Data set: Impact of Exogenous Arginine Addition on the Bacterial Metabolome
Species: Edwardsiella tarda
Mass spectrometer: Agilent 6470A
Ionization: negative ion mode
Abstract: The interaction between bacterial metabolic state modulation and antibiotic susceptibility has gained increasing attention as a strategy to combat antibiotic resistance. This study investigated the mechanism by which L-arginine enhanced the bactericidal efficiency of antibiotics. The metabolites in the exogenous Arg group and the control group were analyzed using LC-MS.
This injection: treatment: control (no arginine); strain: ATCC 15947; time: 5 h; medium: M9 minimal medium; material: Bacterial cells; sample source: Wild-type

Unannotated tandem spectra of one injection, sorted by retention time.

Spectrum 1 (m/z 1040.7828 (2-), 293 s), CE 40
161.0443 8.74
182.0216 23.45
217.7976 32.47
221.0659 17.50
234.0137 6.17
242.0430 20.76
243.0478 7.84
268.0591 15.04
276.0247 5.95
348.0467 17.14
383.1181 17.32
545.1732 8.42
880.7457 50.98
881.2467 22.85
881.7448 6.87
930.7566 40.70
931.2578 18.55
980.7563 21.18
981.2620 10.72
981.7729 22.17
982.2691 15.50
990.7770 76.95
991.2737 54.83
991.7787 13.26
1031.7710 28.78
1032.2701 18.73
1032.7681 8.56
1040.7786 100.00

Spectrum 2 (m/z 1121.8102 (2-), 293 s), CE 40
158.9246 21.68
182.0219 28.17
217.6640 11.65
217.6904 43.90
221.0663 14.47
242.0424 18.91
268.0591 22.84
272.9572 10.57
348.0478 11.04
383.1180 20.76
402.9940 26.78
545.1725 10.16
961.7723 39.77
962.2661 23.94
1011.7819 34.50
1012.2673 24.46
1052.7880 12.44
1061.7842 25.29
1062.2938 13.28
1062.7986 32.59
1063.2937 16.27
1071.8013 73.39
1072.2975 49.61
1103.7770 11.25
1112.7961 37.77
1113.3036 23.30
1113.8047 9.50
1121.8047 100.00

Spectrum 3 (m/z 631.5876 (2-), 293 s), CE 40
96.9681 28.52
110.0343 23.12
111.0191 51.86
124.8837 23.43
134.0465 96.09
165.1855 20.62
170.0389 32.23
174.9790 21.98
292.8107 18.96
303.4509 77.98
574.3697 24.02
631.5845 100.00
697.6755 25.66
698.0016 57.57
937.8098 21.90
1081.0312 21.19

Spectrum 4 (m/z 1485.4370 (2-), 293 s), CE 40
221.0657 23.68
242.0424 6.74
303.4546 8.99
383.1212 21.69
545.1738 13.23
668.1776 5.03
707.2243 7.40
992.2951 5.32
1154.3441 5.38
1316.4020 5.23
1384.9312 10.75
1385.4238 12.94
1385.9114 5.68
1415.8849 4.88
1416.4093 7.73
1425.9216 8.99
1426.4136 12.02
1426.9058 10.86
1434.9243 42.31
1435.4236 58.01
1435.9194 26.29
1463.4248 5.03
1466.9172 10.64
1467.4042 5.17
1475.9304 34.52
1476.4252 41.87
1476.9250 22.01
1485.4329 100.00

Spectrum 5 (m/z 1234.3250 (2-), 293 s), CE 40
182.0211 51.24
204.0035 9.68
221.0674 11.61
233.1321 6.58
242.0438 21.99
268.0582 13.69
269.8072 6.37
303.4344 9.64
383.1184 14.97
442.8643 6.58
497.5109 6.93
964.0366 7.53
1133.8090 17.76
1134.3004 8.63
1173.8171 9.95
1174.8159 17.22
1175.3285 10.39
1183.8175 89.56
1184.3175 27.34
1184.8208 11.43
1200.3765 8.21
1224.8237 39.40
1225.3241 24.54
1234.3262 100.00

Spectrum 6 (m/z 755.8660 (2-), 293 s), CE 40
113.0232 22.45
117.0180 4.89
119.0339 5.43
131.0337 7.17
143.0339 6.87
161.0445 15.22
179.0551 10.89
221.0661 22.56
263.0769 4.86
383.1192 35.50
463.1378 5.97
484.1426 9.95
515.1605 7.60
535.1594 11.68
544.1637 18.66
545.1723 22.27
565.1694 52.69
565.6713 10.46
596.1886 23.52
596.6897 5.10
616.1855 11.55
625.1912 12.99
646.1967 100.00
646.6974 22.85
696.2050 15.27
707.2260 15.99
747.2204 14.98
869.2783 12.81

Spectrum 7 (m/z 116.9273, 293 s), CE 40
73.0283 1.34
99.9246 17.11
100.9247 1.51
116.9277 100.00

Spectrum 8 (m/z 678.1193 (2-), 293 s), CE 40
96.9677 14.42
99.0076 43.09
100.2426 11.64
101.0232 15.16
111.0186 13.21
113.0231 20.95
134.0464 100.00
134.1373 10.80
143.4259 10.42
217.0468 20.04
217.0843 34.89
221.0648 14.03
253.9155 12.89
261.0751 27.56
303.4332 26.10
303.4670 21.64
396.6076 12.35
406.4720 10.75
412.1802 10.89
495.6358 23.33
545.6464 50.44
567.6769 14.93
678.1210 27.39
696.0318 20.52
751.6286 13.93
1007.4946 13.94

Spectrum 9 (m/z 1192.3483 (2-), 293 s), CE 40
179.0553 5.30
182.0216 13.81
221.0663 17.52
242.0432 9.02
268.0586 4.72
383.1191 21.52
384.1231 4.62
545.1725 14.16
668.1824 6.52
707.2280 7.21
830.2344 5.74
974.2727 5.29
981.7990 6.35
992.2997 6.26
1091.8280 30.03
1092.3319 26.25
1092.8361 6.09
1132.8315 14.27
1133.3247 7.89
1141.8401 71.88
1142.3317 59.86
1142.8136 20.58
1154.3373 5.62
1182.8435 28.86
1183.3347 22.31
1183.8239 6.65
1192.3447 100.00
1478.4336 4.84

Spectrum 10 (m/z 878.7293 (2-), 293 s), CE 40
140.0106 54.39
161.0446 10.13
182.0216 26.05
204.0029 7.37
221.0658 10.55
242.0431 22.20
243.0476 10.10
268.0598 21.04
276.0250 8.46
348.0457 13.54
383.1192 8.78
528.1092 8.17
668.6827 7.59
690.1703 8.95
718.6924 100.00
719.1945 33.59
768.7024 59.33
769.2020 19.98
818.7068 30.57
819.2065 14.07
819.7193 27.20
820.2093 12.56
828.7239 87.30
829.2237 37.96
869.7236 21.73
870.2295 8.36
878.7296 76.51
1153.3326 8.08

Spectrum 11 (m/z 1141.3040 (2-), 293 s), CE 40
161.0443 2.38
182.0215 14.55
221.0658 5.16
242.0429 17.94
268.0605 5.45
383.1179 6.74
545.1724 4.68
707.2303 2.53
851.2460 2.97
881.2573 3.98
950.2731 2.36
1031.3107 5.85
1031.7942 3.36
1072.2733 2.49
1073.2872 3.21
1082.2921 7.29
1082.7850 3.65
1091.2947 17.33
1091.7953 11.09
1123.2950 14.29
1123.7860 7.28
1124.2928 2.21
1132.3014 46.29
1132.7939 33.35
1133.2676 6.78
1141.3062 100.00
1640.4956 4.61
2022.5551 3.92

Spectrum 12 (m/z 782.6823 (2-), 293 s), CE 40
113.0233 12.63
171.9452 30.27
172.9536 19.82
184.9530 11.91
257.9838 11.05
541.6182 12.17
591.6299 17.14
601.6407 14.92
622.6431 68.80
623.1454 32.01
651.6475 22.61
652.1510 16.15
672.6522 94.19
673.1577 49.95
673.6606 12.40
722.6569 36.33
723.1622 36.13
723.6652 35.96
724.1730 20.01
732.6714 56.93
733.1768 27.69
760.1411 19.06
773.6807 15.44
774.1843 17.65
782.6807 100.00
922.1853 31.69
1084.2439 19.23
1246.2928 17.03
